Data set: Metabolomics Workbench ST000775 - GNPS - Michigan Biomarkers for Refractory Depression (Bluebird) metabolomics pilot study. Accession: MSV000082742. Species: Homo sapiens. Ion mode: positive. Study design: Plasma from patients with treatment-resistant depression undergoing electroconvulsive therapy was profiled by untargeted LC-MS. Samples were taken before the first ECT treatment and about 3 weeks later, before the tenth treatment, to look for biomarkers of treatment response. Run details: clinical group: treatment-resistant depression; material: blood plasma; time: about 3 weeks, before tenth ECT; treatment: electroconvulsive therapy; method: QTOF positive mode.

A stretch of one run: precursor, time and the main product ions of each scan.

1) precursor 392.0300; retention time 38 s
strong (>30%): 332.0502 288.0616
medium (5-30%): 376.2649 331.0461 270.0479 252.0377 375.2451 269.0384 331.0661 226.0568 376.2423 195.0369 207.0426 182.0640 195.0467 251.0382 225.0566
weak (<5%): 208.0397 244.0734 182.0815 149.0255

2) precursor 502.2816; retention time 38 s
strong (>30%): 502.2809
medium (5-30%): 88.0774 415.2149 119.0852
weak (<5%): 485.3467 467.3664 431.3561 449.3463 281.1368 281.1478 485.3965 415.2449 135.0797 70.0648 129.0599

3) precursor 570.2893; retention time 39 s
strong (>30%): 195.0364 570.2838
medium (5-30%): 116.9677

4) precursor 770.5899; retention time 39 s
strong (>30%): 377.2636 376.2601 378.2669 394.2890 393.2861 395.2926
medium (5-30%): 753.5140

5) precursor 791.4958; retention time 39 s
strong (>30%): 416.2160 415.2185 414.2146

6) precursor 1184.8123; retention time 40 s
strong (>30%): 434.3141
medium (5-30%): 809.5598 1184.8170

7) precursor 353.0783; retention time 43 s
strong (>30%): 353.0789
medium (5-30%): 232.9849 293.0179 293.1221
weak (<5%): 270.9456 148.8873 146.8772 311.0192

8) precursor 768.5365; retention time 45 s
strong (>30%): 376.2599 393.2869
medium (5-30%): 768.5330 751.5079

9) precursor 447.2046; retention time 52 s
strong (>30%): 447.2090
medium (5-30%): 353.1917 195.0354 429.8978 165.0303 253.0878 391.1515 241.0607 429.3428 297.1289 387.1993
weak (<5%): 389.0560 430.2629 59.0620 430.2112 429.3244 365.1418 319.9248 401.3381 411.3197 391.1367 430.3075 98.9846 391.1208 208.9539 429.0116 307.2426 116.9686 161.0724 269.1888 371.0683 364.9946 335.0751 331.1521 331.2626 429.8688

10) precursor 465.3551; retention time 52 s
strong (>30%): 448.2123
medium (5-30%): 465.3517 354.1912 447.3428 392.1482 165.0298
weak (<5%): 195.0359 298.1278 404.9865 387.3205 429.3272 411.3344 377.2639 401.3368 59.0631 385.2900 429.3490 166.0391

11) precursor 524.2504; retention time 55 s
strong (>30%): 451.1653
medium (5-30%): 395.1038 331.1309 524.2513 433.1575 387.1967 377.0889 507.2240
weak (<5%): 507.3732 223.1712

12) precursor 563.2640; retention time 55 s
strong (>30%): 563.2649
medium (5-30%): 59.0620 195.0384 503.3203 503.2108
weak (<5%): 503.1245 505.1677 458.9489 503.2848 233.1217 393.9776 116.9721 492.0643 293.1081 257.0088

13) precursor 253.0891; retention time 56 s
strong (>30%): 195.0368 116.9685 59.0626
medium (5-30%): 253.0885 134.9775
weak (<5%): 114.9538 88.9387 147.1186

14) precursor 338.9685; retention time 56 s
strong (>30%): 256.9613 158.9998 219.0209 338.9697 98.9758
medium (5-30%): 278.9494 279.0227 279.0338 278.9719 98.9878 304.2242 279.0628
weak (<5%): 177.9497

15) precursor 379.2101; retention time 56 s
strong (>30%): 214.9502 258.9647
medium (5-30%): 279.0911 149.0220 280.1006 256.9625 362.2874 344.3033 217.0178 276.9720 319.0139 258.9408 196.9458 280.0896 318.9953 59.0631 322.9309 257.9822 251.9988 154.9316 196.9246 337.0241 318.8871 274.9955 256.9868 232.9678 216.9666 172.9445 211.1357 195.0407
weak (<5%): 361.2700 318.9765 257.9641 172.9379 54.9894 71.0847

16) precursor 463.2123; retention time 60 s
strong (>30%): 463.2139
medium (5-30%): 59.0624 376.2613 376.2872
weak (<5%): 195.0331 381.1159 380.9405 381.1003 445.3513 402.9656 88.0919 59.0894 427.3235

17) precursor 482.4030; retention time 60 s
strong (>30%): 447.3454 429.3372 465.3660
medium (5-30%): 465.3423 195.0366 401.3348 279.2310 283.1786 465.3868 411.3199 419.3494 411.3352 133.0892 283.1688 387.3320 288.2518 383.3311 131.0909 315.2498
weak (<5%): 81.0724 89.0609 383.3233 319.2631 315.2312 173.1342 291.1913 159.1339 272.2581 269.1922 140.0685 196.0416 177.1113 331.2240 317.9418 283.1568 273.2166

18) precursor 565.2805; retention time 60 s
strong (>30%): 565.2838 371.0569
medium (5-30%): 195.0383 505.3312 59.0637 329.0008 371.0774 548.3127 329.0238 509.2138 506.2347
weak (<5%): 506.2155 449.1584 527.3209 505.2720 384.9631 146.9813 310.9894 509.2316 563.4809

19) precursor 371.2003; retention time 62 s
strong (>30%): 371.2003 268.2629 315.1344 59.0631
medium (5-30%): 175.0168 116.9682 329.0030 293.0096 195.0382 310.0192 195.0456 190.9090 195.0307
weak (<5%): 231.0835 129.0516 147.0667 57.0700

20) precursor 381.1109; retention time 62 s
strong (>30%): 381.1068
medium (5-30%): 260.9497 321.0266
weak (<5%): 200.9690 238.9910 285.1060

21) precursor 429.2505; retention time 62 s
strong (>30%): 429.2546
medium (5-30%): 371.0624 59.0628 383.3276 371.0495 368.9964 268.2596 371.3198 370.9863 383.3452
weak (<5%): 420.7841 349.1876 59.0737 195.0427 411.3318 371.3281 195.0319 268.2954 416.4210 309.1860

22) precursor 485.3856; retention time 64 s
strong (>30%): 432.3545 450.3670 404.3606 414.3419 468.3845 485.3913
medium (5-30%): 468.3650 396.3228 468.4165 422.3681 242.2082 291.2432 390.3423 195.0420 467.3711 431.3518 386.3490 381.1210 381.1348 303.2531 288.2444
weak (<5%): 449.3769 367.3436 332.2690 141.0880 216.1756 204.9498 404.3892 381.0081 165.1295 330.2359 313.2584 139.1110 281.2459 279.2307 264.1898

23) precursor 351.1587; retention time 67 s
strong (>30%): 277.0905 193.0652 351.1537
medium (5-30%): 259.0765 233.0591 221.0920 231.0769 203.0851 333.1750 319.2303 165.0705 218.0805
weak (<5%): 232.9865 233.1037 333.2008 293.0004

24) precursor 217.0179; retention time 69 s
strong (>30%): 217.0181
medium (5-30%): 158.0138 98.9762 200.2058
weak (<5%): 189.0899 157.0167 54.9868 71.9536 111.0507 83.0490

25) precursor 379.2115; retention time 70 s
strong (>30%): 100.1144 214.9531 379.2100 258.9558 280.0918 196.9425 149.0244 101.1131 256.9686 257.0089 216.9488
medium (5-30%): 361.2322 83.0878 279.0945 154.9333 258.9792 217.0236 59.0632 56.0599
weak (<5%): 84.0895 74.0827 55.0532

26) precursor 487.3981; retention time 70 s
strong (>30%): 434.3718 470.3928 392.3636 427.0174 416.3476
medium (5-30%): 398.3545 299.2620 434.3973 281.2402 171.1358 146.8706 232.9823 426.9968 153.1370 181.1711 452.3696 416.3673 406.3675

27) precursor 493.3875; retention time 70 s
strong (>30%): 493.3849 476.2948 420.2366 475.3831 195.0356 364.1778 433.0115 476.3144
medium (5-30%): 363.1670 433.2171 184.0739 475.3381 260.9897 475.2627 457.3708 116.9740 359.9472

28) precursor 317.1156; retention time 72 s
strong (>30%): 317.1171 256.9655
medium (5-30%): 214.9588 282.2459 196.9171 196.9503
weak (<5%): 264.2417 98.9762 274.9748 300.2526 282.2585 257.0045 123.1169 156.1520 299.0286 196.9302

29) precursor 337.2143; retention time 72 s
strong (>30%): 59.0625 337.2164
medium (5-30%): 279.0945 216.9545 277.0247 201.0492
weak (<5%): 263.1531 195.0334 278.0307

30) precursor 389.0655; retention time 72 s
strong (>30%): 195.0357
medium (5-30%): 371.0543 116.9683 389.0651
weak (<5%): 134.9810

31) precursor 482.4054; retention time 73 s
strong (>30%): 184.0730 482.4061 465.3636
medium (5-30%): 283.1774 447.3503 464.3118 411.3274 429.3391 401.3541 288.2585 177.1080 281.0574 124.9995 279.2500
weak (<5%): 449.2892 133.0836 279.2341 100.1155 299.2551 297.0855 467.0875 465.3324 383.3389 315.2276 104.1068 223.1758 195.0344 86.0956 390.2440

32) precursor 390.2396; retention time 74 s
strong (>30%): 390.2388 196.0401 195.0347
medium (5-30%): 306.1826 116.9692 372.0505 57.0722 373.2978 355.2509
weak (<5%): 117.9692 331.0491 329.9638 362.2419 307.1805 232.9835 134.9781 355.2825 372.0743 59.0623 281.2551 222.1160 138.0633

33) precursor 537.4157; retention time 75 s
strong (>30%): 502.4150 519.4166 520.2459 537.4097 450.1508 195.0343 501.3772 484.3893
medium (5-30%): 465.3712 372.9598 520.4352 399.3091 221.1512 484.4110 483.3927 417.1601 393.0854 59.0619 282.0486 520.4175 435.2042 106.0720 399.2936 389.3434 373.2719 147.0612
weak (<5%): 116.9642 81.0745 59.0708

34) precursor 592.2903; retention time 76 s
strong (>30%): 592.2897
medium (5-30%): 476.2564 532.2664 398.2405 429.1759 532.2455 104.1088 473.2111 398.2216 533.2565 575.2249
weak (<5%): 195.0319 533.2783 488.2688 293.1693 59.0644 533.2371 133.0860 473.1841

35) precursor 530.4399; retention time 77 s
strong (>30%): 281.2480 317.2710
medium (5-30%): 513.4164 263.2323 299.2529 495.4103 245.2286 477.3931 299.2659 161.1314 95.0842 471.2505 141.1306 135.1224 279.2256 459.3913
weak (<5%): 155.1086 121.0999 175.1453 245.2441 71.0859 81.0698 59.0616 207.1812 179.1406

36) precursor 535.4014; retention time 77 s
strong (>30%): 339.2498
medium (5-30%): 195.0412 500.3633 475.3310 371.2990 256.9779 355.2438 157.0991 256.9610 414.9398 414.9593 407.2646

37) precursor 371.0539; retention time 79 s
strong (>30%): 371.0557 195.0369
medium (5-30%): 116.9687 159.0211 215.0800 59.0627 268.2631 329.0162 310.9907 184.8513 310.9642 215.0954
weak (<5%): 268.9420 268.9605 118.9838 311.2231 134.9805 257.2053 59.0778 57.0760 88.9362 329.0313 57.0697 211.0516

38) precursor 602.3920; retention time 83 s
strong (>30%): 544.3395
medium (5-30%): 184.0733 602.3927 526.3323
weak (<5%): 104.1077

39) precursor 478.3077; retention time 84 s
strong (>30%): 337.2739
medium (5-30%): 460.2810 306.2804
weak (<5%): 417.2448 263.2355

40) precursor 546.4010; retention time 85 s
strong (>30%): 184.0736 529.3736
medium (5-30%): 528.3368 291.2333 403.2361 185.0759 247.2091 133.0865 186.0780 104.1074
weak (<5%): 177.1117 124.9992 89.0611 209.1165 335.2588 86.0979 165.0920 121.0656 544.6009 105.1108 485.2123
